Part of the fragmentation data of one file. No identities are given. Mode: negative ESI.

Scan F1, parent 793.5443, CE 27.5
#;peak_mz;Relative
1;61.9884;100

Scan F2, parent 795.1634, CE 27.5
#;peak_mz;Relative
1;165.0191;17
2;271.0612;19
3;283.0250;15
4;284.0331;11
5;298.0485;36
6;299.0563;100
7;503.1202;79

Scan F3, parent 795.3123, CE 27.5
#;peak_mz;Relative
1;116.9285;100

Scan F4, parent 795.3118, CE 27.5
#;peak_mz;Relative
1;116.9285;100

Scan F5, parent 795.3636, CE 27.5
#;peak_mz;Relative
1;99.0450;5
2;99.9258;14
3;115.9208;9
4;116.9286;100
5;125.0237;4
6;277.2173;9
7;795.3646;50

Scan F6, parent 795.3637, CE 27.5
#;peak_mz;Relative
1;116.9285;100

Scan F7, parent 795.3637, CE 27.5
#;peak_mz;Relative
1;99.9258;10
2;115.9207;4
3;116.9285;100
4;226.9654;6
5;795.3637;49

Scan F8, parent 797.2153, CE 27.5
#;peak_mz;Relative
1;109.0296;6
2;121.0295;24
3;122.0371;6
4;135.0452;16
5;179.0714;5
6;286.0853;15
7;299.0561;6
8;301.1084;100
9;505.1722;55
10;547.1823;7

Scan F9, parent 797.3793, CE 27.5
#;peak_mz;Relative
1;99.9259;13
2;115.9205;8
3;116.9285;100
4;797.3797;41

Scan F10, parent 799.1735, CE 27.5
#;peak_mz;Relative
1;137.0246;5
2;165.0190;5
3;255.0297;4
4;283.0249;57
5;298.0484;100
6;299.0558;18
7;617.1512;10
8;637.1579;5
9;755.1839;60

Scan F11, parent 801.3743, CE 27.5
#;peak_mz;Relative
1;116.9285;100

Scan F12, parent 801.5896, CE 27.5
#;peak_mz;Relative
1;279.2330;100

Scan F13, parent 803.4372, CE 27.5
#;peak_mz;Relative
1;101.0240;2
2;233.0955;2
3;642.5345;2
4;767.4611;8
5;803.4366;100

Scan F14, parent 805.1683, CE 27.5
#;peak_mz;Relative
1;116.9285;100

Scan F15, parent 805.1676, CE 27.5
#;peak_mz;Relative
1;116.9285;100

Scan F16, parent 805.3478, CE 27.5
#;peak_mz;Relative
1;99.9258;9
2;100.9335;8
3;115.9207;27
4;116.9285;100
5;805.3479;59

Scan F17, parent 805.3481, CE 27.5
#;peak_mz;Relative
1;99.9258;13
2;100.9336;16
3;115.9207;47
4;116.9285;100
5;761.3535;5
6;805.3474;71

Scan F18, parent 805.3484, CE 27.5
#;peak_mz;Relative
1;80.9651;21
2;94.9809;8
3;99.9258;9
4;100.9336;21
5;115.9207;32
6;116.9285;100
7;152.9862;5
8;164.9861;9
9;225.0075;25
10;509.1703;4
11;683.3303;7
12;805.3497;78

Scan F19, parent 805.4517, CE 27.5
#;peak_mz;Relative
1;71.0137;2
2;72.9272;1
3;96.0879;1
4;101.0242;1
5;405.0663;1
6;472.4753;2
7;516.1337;1
8;725.0244;1
9;727.9976;1
10;805.4526;100

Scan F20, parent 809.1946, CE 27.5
#;peak_mz;Relative
1;255.0296;7
2;283.0249;80
3;298.0485;100
4;299.0563;7
5;617.1519;46
6;765.2040;42

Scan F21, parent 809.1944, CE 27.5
#;peak_mz;Relative
1;255.0290;5
2;283.0249;77
3;298.0484;100
4;299.0562;7
5;617.1519;43
6;765.2048;40

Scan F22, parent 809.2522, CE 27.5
#;peak_mz;Relative
1;134.0374;63
2;149.0608;99
3;179.0714;18
4;192.0435;9
5;267.0876;100
6;497.1671;12
7;765.2565;7

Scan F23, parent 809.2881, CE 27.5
#;peak_mz;Relative
1;59.0138;4
2;88.9880;6
3;165.0190;17
4;271.0615;20
5;283.0254;7
6;284.0329;8
7;298.0486;23
8;299.0562;100
9;461.1090;12
10;587.2138;52

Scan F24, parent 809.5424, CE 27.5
#;peak_mz;Relative
1;171.1026;27
2;277.2174;61
3;295.2280;100

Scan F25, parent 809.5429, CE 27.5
#;peak_mz;Relative
1;195.1392;19
2;277.2174;23
3;295.2281;100

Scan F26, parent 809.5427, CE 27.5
#;peak_mz;Relative
1;185.1184;7
2;279.2325;6
3;293.2125;100

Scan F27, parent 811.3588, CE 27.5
#;peak_mz;Relative
1;99.9258;9
2;115.9206;5
3;116.9285;100
4;226.9650;5
5;811.3588;44

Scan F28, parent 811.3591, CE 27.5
#;peak_mz;Relative
1;73.0294;12
2;116.9285;100
3;117.0193;28
4;693.4229;7

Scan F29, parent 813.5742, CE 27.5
#;peak_mz;Relative
1;116.9282;11
2;171.1027;5
3;279.2329;34
4;297.2440;100

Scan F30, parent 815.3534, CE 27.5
#;peak_mz;Relative
1;96.9600;100

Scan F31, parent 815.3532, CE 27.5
#;peak_mz;Relative
1;99.9258;14
2;100.9336;11
3;115.9206;17
4;116.9285;100
5;255.2327;8
6;815.3539;83

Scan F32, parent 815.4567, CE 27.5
#;peak_mz;Relative
1;78.9590;32
2;96.9695;9
3;152.9959;100
4;209.1182;5
5;255.2333;27
6;277.2171;4
7;485.1804;8
8;815.4575;72

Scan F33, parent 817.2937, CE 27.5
#;peak_mz;Relative
1;150.0323;44
2;151.0395;10
3;165.0196;12
4;165.0556;100
5;166.0273;11
6;180.0428;32
7;181.0507;34
8;195.0664;78
9;210.0536;9
10;225.0766;22
11;387.1456;8
12;417.1549;12
13;613.2296;96
14;817.2955;12

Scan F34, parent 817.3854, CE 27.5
#;peak_mz;Relative
1;59.0138;100
2;141.0169;79
3;277.2183;7
4;359.2197;8
5;675.3693;6
6;697.3441;23

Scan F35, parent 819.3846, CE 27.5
#;peak_mz;Relative
1;96.9600;100

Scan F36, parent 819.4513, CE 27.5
#;peak_mz;Relative
1;59.0138;100
2;141.0169;92
3;699.4048;8
4;759.4202;12

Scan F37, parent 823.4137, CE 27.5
#;peak_mz;Relative
1;59.0138;100
2;675.4057;4
3;735.4332;39

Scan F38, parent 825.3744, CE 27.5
#;peak_mz;Relative
1;71.0137;3
2;99.9258;20
3;100.9336;20
4;115.9208;23
5;116.9286;71
6;156.9599;5
7;279.2334;16
8;285.0067;7
9;789.3544;14
10;825.3750;100

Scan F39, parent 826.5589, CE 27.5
#;peak_mz;Relative
1;85.9312;1
2;130.0868;1
3;778.1254;1
4;790.5871;1
5;801.2859;1
6;826.5585;100

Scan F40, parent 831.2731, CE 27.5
#;peak_mz;Relative
1;59.0138;27
2;149.0244;10
3;150.0322;35
4;164.0480;9
5;165.0556;94
6;195.0664;20
7;339.0880;16
8;342.1116;13
9;354.1112;9
10;357.1344;14
11;369.1347;16
12;415.2336;18
13;535.1978;13
14;583.2194;100

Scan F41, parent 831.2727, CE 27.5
#;peak_mz;Relative
1;150.0322;39
2;151.0397;13
3;165.0556;100
4;180.0426;6
5;181.0503;11
6;195.0663;30
7;387.1452;14
8;583.2187;51
9;643.1527;4
10;787.2950;8

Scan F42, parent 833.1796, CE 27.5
#;peak_mz;Relative
1;71.0137;5
2;121.0295;35
3;237.0409;7
4;271.0247;6
5;300.0278;100
6;301.0356;7
7;595.1312;67

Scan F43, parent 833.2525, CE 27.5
#;peak_mz;Relative
1;108.0217;9
2;123.0452;16
3;134.0376;11
4;150.0322;8
5;152.0115;36
6;165.0556;15
7;167.0350;100
8;175.0396;8
9;178.0270;7
10;193.0509;18
11;195.0663;4
12;443.1202;17
13;637.1793;9
14;833.2512;52

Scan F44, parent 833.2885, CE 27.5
#;peak_mz;Relative
1;165.0192;16
2;183.1391;8
3;271.0615;18
4;283.0247;11
5;284.0330;9
6;298.0486;42
7;299.0564;100
8;371.1712;6
9;461.1100;15
10;671.2355;26
11;833.2883;45

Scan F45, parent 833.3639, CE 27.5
#;peak_mz;Relative
1;96.9600;100

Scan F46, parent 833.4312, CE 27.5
#;peak_mz;Relative
1;59.0138;100
2;141.0170;87
3;713.3708;6
4;773.4018;8

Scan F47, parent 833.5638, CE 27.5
#;peak_mz;Relative
1;171.1024;5
2;211.1340;26
3;229.1444;25
4;283.0241;8
5;291.1971;5
6;298.0485;12
7;327.2179;100

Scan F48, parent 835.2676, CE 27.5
#;peak_mz;Relative
1;165.0192;21
2;271.0610;22
3;283.0251;19
4;284.0325;11
5;298.0485;34
6;299.0563;100
7;503.1204;22
8;587.2136;42

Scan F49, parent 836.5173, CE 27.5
#;peak_mz;Relative
1;61.9883;100

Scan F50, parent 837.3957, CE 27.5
#;peak_mz;Relative
1;96.9600;100

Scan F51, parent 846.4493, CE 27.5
#;peak_mz;Relative
1;61.9883;100
2;71.0138;8
3;101.0246;5
4;786.4640;26
5;846.4545;10

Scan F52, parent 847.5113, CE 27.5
#;peak_mz;Relative
1;110.9854;5
2;167.0114;11
3;255.2332;100
4;423.2524;56

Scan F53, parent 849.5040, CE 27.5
#;peak_mz;Relative
1;71.0137;3
2;79.9573;4
3;80.9651;33
4;94.9806;9
5;125.0242;4
6;134.9758;3
7;148.9912;5
8;152.9863;6
9;164.9861;14
10;206.9971;5
11;225.0076;30
12;537.2755;4
13;593.2656;4
14;849.5042;100

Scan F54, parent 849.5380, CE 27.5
#;peak_mz;Relative
1;59.0138;15
2;235.1706;14
3;253.0929;7
4;275.2019;17
5;277.2174;100
6;293.2125;56
7;513.3068;4
8;529.3019;4

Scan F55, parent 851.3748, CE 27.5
#;peak_mz;Relative
1;96.9600;100

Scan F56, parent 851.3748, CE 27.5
#;peak_mz;Relative
1;96.9600;100

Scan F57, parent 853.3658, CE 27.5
#;peak_mz;Relative
1;255.0292;6
2;283.0251;71
3;298.0484;100
4;299.0564;11
5;575.1421;13
6;853.3619;71

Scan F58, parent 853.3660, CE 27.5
#;peak_mz;Relative
1;80.9652;7
2;225.0076;5
3;255.0302;9
4;283.0249;100
5;284.0331;6
6;298.0484;77
7;299.0565;11
8;853.3580;92

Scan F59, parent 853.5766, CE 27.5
#;peak_mz;Relative
1;61.9883;100
2;793.5913;14
3;853.5772;63

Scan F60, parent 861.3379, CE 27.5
#;peak_mz;Relative
1;96.9601;6
2;99.9258;11
3;100.9336;19
4;115.9206;35
5;116.9285;100
6;739.3116;5
7;817.3443;4
8;861.3375;83

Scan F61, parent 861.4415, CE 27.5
#;peak_mz;Relative
1;217.9822;1
2;252.1098;1
3;861.4422;100

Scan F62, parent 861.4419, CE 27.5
#;peak_mz;Relative
1;268.7314;1
2;357.1866;1
3;441.4461;1
4;751.5320;1
5;861.4419;100

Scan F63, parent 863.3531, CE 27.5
#;peak_mz;Relative
1;96.9601;6
2;99.9258;12
3;100.9335;14
4;115.9207;38
5;116.9285;100
6;741.3304;7
7;863.3529;83

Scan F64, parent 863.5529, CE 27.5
#;peak_mz;Relative
1;165.1284;19
2;183.1390;100
3;227.1290;80

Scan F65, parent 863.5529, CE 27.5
#;peak_mz;Relative
1;165.1284;19
2;183.1390;100
3;227.1290;80

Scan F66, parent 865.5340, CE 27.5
#;peak_mz;Relative
1;101.0244;5
2;171.1022;9
3;211.1344;5
4;235.0836;8
5;251.1655;4
6;253.0935;8
7;277.2175;100
8;291.1971;20
9;309.2073;24
10;513.3110;8
11;527.2861;4
12;787.4977;5

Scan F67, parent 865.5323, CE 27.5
#;peak_mz;Relative
1;277.2173;100
2;291.1970;16
3;309.2078;39
4;513.3045;12
5;805.5165;4

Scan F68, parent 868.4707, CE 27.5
#;peak_mz;Relative
1;60.9383;1
2;296.7141;2
3;825.4618;7
4;868.4705;100

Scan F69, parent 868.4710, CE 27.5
#;peak_mz;Relative
1;62.9799;1
2;504.8063;1
3;533.8823;1
4;533.9615;1
5;748.2053;1
6;825.4664;9
7;868.4714;100

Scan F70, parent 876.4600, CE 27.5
#;peak_mz;Relative
1;61.9883;100
2;816.4724;10
3;876.4597;18

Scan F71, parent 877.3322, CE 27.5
#;peak_mz;Relative
1;96.9600;75
2;98.9559;17
3;99.9257;13
4;100.9335;12
5;115.9208;38
6;116.9285;100
7;833.3506;4
8;877.3298;96

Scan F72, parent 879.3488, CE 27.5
#;peak_mz;Relative
1;96.9600;100
2;98.9558;41
3;99.9258;14
4;100.9336;17
5;115.9208;33
6;116.9285;87
7;757.3248;7
8;879.3488;94

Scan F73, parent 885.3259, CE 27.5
#;peak_mz;Relative
1;85.0294;5
2;119.0501;31
3;129.0195;5
4;163.0401;100
5;191.0562;6
6;209.0668;32
7;355.1038;74

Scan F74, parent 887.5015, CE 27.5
#;peak_mz;Relative
1;61.9883;10
2;64.0319;7
3;132.9563;7
4;183.1392;38
5;222.8506;8
6;279.2330;61
7;374.2722;8
8;402.3150;8
9;442.7374;8
10;462.5549;9
11;887.5085;100

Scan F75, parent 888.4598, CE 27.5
#;peak_mz;Relative
1;61.9883;100
2;828.4742;16

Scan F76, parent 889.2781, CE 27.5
#;peak_mz;Relative
1;183.1391;5
2;283.0250;52
3;284.0318;4
4;298.0485;100
5;299.0564;15
6;635.1627;7
7;845.2878;74

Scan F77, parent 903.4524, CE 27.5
#;peak_mz;Relative
1;67.8919;1
2;72.9250;1
3;592.5688;1
4;617.4124;1
5;831.0787;1
6;887.9437;1
7;903.4517;100

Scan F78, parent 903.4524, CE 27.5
#;peak_mz;Relative
1;135.0439;1
2;141.1866;1
3;528.6578;1
4;583.2087;1
5;746.8312;1
6;788.5015;1
7;867.8470;1
8;903.4520;100

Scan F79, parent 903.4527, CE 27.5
#;peak_mz;Relative
1;375.7894;3
2;513.1028;4
3;753.3134;3
4;903.4523;100

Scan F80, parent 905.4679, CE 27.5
#;peak_mz;Relative
1;63.9244;1
2;82.9563;1
3;90.9784;1
4;120.8586;1
5;905.4676;100

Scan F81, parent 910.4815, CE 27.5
#;peak_mz;Relative
1;106.9205;1
2;121.8722;1
3;236.1602;1
4;546.7888;2
5;850.3923;2
6;867.4763;7
7;910.4817;100

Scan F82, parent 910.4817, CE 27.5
#;peak_mz;Relative
1;104.0020;1
2;455.7952;1
3;867.4760;9
4;910.4803;100

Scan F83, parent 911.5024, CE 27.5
#;peak_mz;Relative
1;161.8892;3
2;319.3732;4
3;666.7158;4
4;911.5020;100

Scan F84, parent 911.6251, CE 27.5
#;peak_mz;Relative
1;71.0137;4
2;89.0243;4
3;113.0246;5
4;277.2175;100
5;633.4014;12
6;651.4111;9
7;911.6274;16

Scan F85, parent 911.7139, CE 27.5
#;peak_mz;Relative
1;455.3536;100

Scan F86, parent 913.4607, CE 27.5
#;peak_mz;Relative
1;134.0373;8
2;160.0165;19
3;175.0400;77
4;193.0507;22
5;235.0611;12
6;809.4511;12
7;869.4697;100

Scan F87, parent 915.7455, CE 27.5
#;peak_mz;Relative
1;457.3694;100

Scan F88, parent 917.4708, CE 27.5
#;peak_mz;Relative
1;295.2287;6
2;459.2199;12
3;474.2098;5
4;486.2049;22
5;488.1856;5
6;489.1905;55
7;501.2295;26
8;516.1807;21
9;518.2306;13
10;533.2540;10
11;545.2222;27
12;562.2249;10
13;589.2075;16
14;621.2360;100

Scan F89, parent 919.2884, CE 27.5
#;peak_mz;Relative
1;165.0190;16
2;165.1281;4
3;183.1389;5
4;271.0613;18
5;283.0248;20
6;284.0327;13
7;298.0484;60
8;299.0562;100
9;371.1708;9
10;503.1206;32
11;671.2349;29
12;875.2980;46

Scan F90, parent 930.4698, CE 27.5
#;peak_mz;Relative
1;810.4632;4
2;828.4817;10
3;868.4788;5
4;869.4872;13
5;870.4830;100

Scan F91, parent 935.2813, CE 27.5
#;peak_mz;Relative
1;165.0191;16
2;299.0201;25
3;314.0437;100
4;315.0513;53
5;519.1163;38
6;687.2285;7
7;891.2958;43

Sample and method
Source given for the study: Astragalus membranaceus
MS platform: Q Exactive
Title: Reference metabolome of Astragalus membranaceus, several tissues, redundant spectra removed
